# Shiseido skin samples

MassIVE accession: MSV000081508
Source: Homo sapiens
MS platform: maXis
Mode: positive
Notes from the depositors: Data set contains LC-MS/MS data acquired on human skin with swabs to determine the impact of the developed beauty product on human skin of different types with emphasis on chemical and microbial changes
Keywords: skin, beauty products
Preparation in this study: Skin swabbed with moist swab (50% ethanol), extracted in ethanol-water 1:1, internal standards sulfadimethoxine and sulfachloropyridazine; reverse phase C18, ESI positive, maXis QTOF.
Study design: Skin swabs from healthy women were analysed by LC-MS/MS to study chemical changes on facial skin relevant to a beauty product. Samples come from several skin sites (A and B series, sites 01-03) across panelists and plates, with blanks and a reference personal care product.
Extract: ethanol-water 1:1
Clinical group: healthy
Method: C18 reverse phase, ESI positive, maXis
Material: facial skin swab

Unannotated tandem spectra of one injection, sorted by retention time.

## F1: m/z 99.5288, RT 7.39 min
Product m/z	abundance
97.0279	100
90.5265	52

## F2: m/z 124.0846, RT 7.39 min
Product m/z	abundance
124.0857	100
123.0909	21
124.0371	9

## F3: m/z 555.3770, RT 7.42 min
Product m/z	abundance
555.3845	100
257.2437	6
351.3398	4
357.3994	4
258.2487	4
311.2928	4
537.4327	3
553.3127	3
553.4347	3
438.7730	3
527.8188	3
250.1606	3
292.9034	3
177.1084	3

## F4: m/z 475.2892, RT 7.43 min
Product m/z	abundance
419.2341	100
307.1099	69
251.0460	65
363.1747	54
364.1768	16
404.1635	14
437.2479	14
275.1766	14
95.0816	12
424.7166	12
346.2210	11
364.1201	11
419.3014	10
420.2241	10

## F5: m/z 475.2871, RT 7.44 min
Product m/z	abundance
251.0458	100
419.2335	96
363.1722	68
307.1031	54
420.2465	38
308.1191	14
413.2679	12
422.2584	11
473.3409	11
235.0541	11
252.0540	10
433.2237	10
458.8318	10
252.0697	10

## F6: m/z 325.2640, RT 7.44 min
Product m/z	abundance
325.2673	100
116.9715	15
223.1139	10
319.1902	10
251.0409	8
308.8954	8
321.6724	8

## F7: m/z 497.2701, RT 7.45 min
Product m/z	abundance
497.2764	100
495.3506	22
263.1060	18
441.2148	13
221.1380	13
459.2513	13
90.9748	12
409.1467	11
227.1266	11
416.3580	11
325.2102	10
440.3257	10
456.1281	10
226.9603	9

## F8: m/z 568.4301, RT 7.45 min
Product m/z	abundance
255.2294	100
568.4345	51
515.3467	14
309.2771	12
256.2354	12
123.1178	9
133.0766	9
565.3765	9
309.2336	9
450.2217	8
177.1097	7
180.1832	7
147.0968	7
537.3156	7

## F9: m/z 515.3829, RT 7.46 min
Product m/z	abundance
513.3624	100
436.3759	57
512.3717	46
501.6100	46
245.0016	46
95.0865	44
232.1220	41
363.1768	41
409.8698	39
507.8484	38
263.0868	34
473.1216	34
239.1526	31
313.2039	31

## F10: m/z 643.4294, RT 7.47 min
Product m/z	abundance
221.1350	100
447.2748	90
640.9413	88
639.3547	86
479.1366	77
549.3221	69
421.9889	63
468.2190	63
312.2894	62
623.4963	62
383.8466	61
641.3627	59
298.2865	57
571.3852	57

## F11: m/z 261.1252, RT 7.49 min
Product m/z	abundance
261.1265	100
113.0623	12
177.1283	11
238.9218	9
176.0811	8

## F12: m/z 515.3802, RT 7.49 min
Product m/z	abundance
513.3749	100
513.3418	65
512.3792	52
379.3502	39
309.2758	39
376.7462	37
288.2052	34
183.1000	32
363.1744	31
173.1112	30
332.8568	30
347.2858	27
251.0436	26
279.2144	25

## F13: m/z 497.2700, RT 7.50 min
Product m/z	abundance
441.2075	100
284.2675	79
398.3469	66
209.1074	65
355.2548	61
343.2268	57
440.3282	57
339.2869	57
215.0499	53
381.2734	52
133.0728	51
494.3095	47
458.9561	45
326.8337	38

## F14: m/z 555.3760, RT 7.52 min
Product m/z	abundance
555.3840	100
537.4326	29
553.8754	24
379.8554	22
360.2576	21
380.8306	20
327.2804	17
175.0996	17
325.3130	16
538.4417	16
469.3554	15
540.4958	15
296.2548	15
240.8739	15

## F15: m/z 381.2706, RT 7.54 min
Product m/z	abundance
381.2742	100
285.1675	16
125.0979	10
219.0887	8
379.2809	8
296.1449	8
352.8586	6
284.8367	3

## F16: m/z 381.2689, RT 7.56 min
Product m/z	abundance
381.2734	100
97.0989	13
107.0860	6
340.2884	6
348.2998	6
357.1903	5
354.8823	5
379.1276	4
363.7626	3

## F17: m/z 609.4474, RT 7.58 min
Product m/z	abundance
283.2597	100
284.2626	10
177.1157	7
133.0839	7
573.3042	6
607.3766	5
607.5502	5
309.8226	5
215.1268	4
314.2257	4
339.2939	4
590.2656	4
329.2071	4
89.0564	4

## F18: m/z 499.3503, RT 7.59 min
Product m/z	abundance
497.3488	100
497.2748	72
158.9605	55
184.8915	44
260.9487	37
275.1078	34
301.1447	33
365.2775	33
412.8044	33
356.2536	33
243.1206	30
381.2640	29
166.0871	28
480.8541	25

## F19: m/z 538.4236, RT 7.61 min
Product m/z	abundance
283.2609	100
521.4050	26
538.4313	19
284.2628	14
522.4052	6
285.2676	5

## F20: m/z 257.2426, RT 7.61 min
Product m/z	abundance
257.2454	100
173.1483	11
233.8971	8
121.0848	8
215.8908	7
215.1916	7
228.9052	7
139.1092	6
181.1810	6
121.0986	6
85.0990	5
115.1081	5
161.0779	5
115.9624	5

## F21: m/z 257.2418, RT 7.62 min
Product m/z	abundance
89.0554	100
109.0995	90
129.0903	88
145.1248	86
117.0874	84
171.1366	74
103.0707	71
177.1657	63
121.0980	53
133.0812	53
125.1302	46
164.1302	35

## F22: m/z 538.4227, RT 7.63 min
Product m/z	abundance
283.2624	100
521.4048	41
284.2631	26
538.4285	21
536.4012	8
131.0687	7
530.3282	6
175.1115	6
285.0116	4
522.4017	4
151.1476	4
536.3560	4
355.0645	4
325.0977	4

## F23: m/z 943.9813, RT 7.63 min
Product m/z	abundance
943.9832	100
532.2328	8
351.2280	7
724.1138	7
385.1849	7
569.0524	7
939.6866	6
184.8846	6
583.0912	6
940.6628	5
341.3339	5
588.7822	5
830.3832	5
854.4821	5

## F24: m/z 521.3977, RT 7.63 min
Product m/z	abundance
283.2626	100
284.2649	62
498.5817	20
345.0955	16
327.1933	14
461.3045	14
121.1039	13
331.2342	12
406.2060	12
289.1658	12
473.3022	12
300.0629	11
483.3416	10
365.1442	9

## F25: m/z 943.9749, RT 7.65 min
Product m/z	abundance
233.1713	100
438.9613	83
635.0997	77
487.3647	76
366.7946	72
942.2643	69
858.6433	67
726.3708	64
884.5714	64
762.3439	63
888.1895	61
937.5157	61
242.8424	59
546.6391	59

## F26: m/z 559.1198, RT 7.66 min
Product m/z	abundance
557.3863	100
179.1000	97
87.0430	96
325.3037	93
497.3710	68
463.6964	66
133.0786	63
537.3361	62
486.2858	59
299.1577	57
496.7979	57
557.3120	57
117.0910	56
458.8343	53

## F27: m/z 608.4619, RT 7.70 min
Product m/z	abundance
309.2766	100
310.2788	21
591.4439	18
592.4525	11
311.2796	10
126.1329	5
283.2562	5
484.3563	4
605.9014	4
165.1668	4
239.1465	4
606.4188	3
441.3589	3
253.1653	3

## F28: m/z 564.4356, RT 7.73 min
Product m/z	abundance
309.2743	100
547.4149	32
310.2807	26
283.2639	11
548.5016	10
166.0836	7
133.1093	7
265.2516	7
485.4012	6
137.1301	6
298.1354	6
311.2841	6
543.3395	5
561.1234	5

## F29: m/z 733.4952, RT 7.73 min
Product m/z	abundance
733.5038	100
195.0621	3
669.5015	3
384.8766	3
439.3293	3
565.8086	3
296.1767	3
393.2981	3
304.9780	3
704.7557	2
713.3836	2
250.9042	2
301.2224	2
718.9360	2

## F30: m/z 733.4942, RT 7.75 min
Product m/z	abundance
311.2933	100
177.1122	82
731.6913	79
296.8459	56
463.2498	53
561.2439	52
673.4126	49
215.0723	48
255.2275	44
731.1512	44
419.2212	43
486.7293	43
449.3001	42
492.7879	42
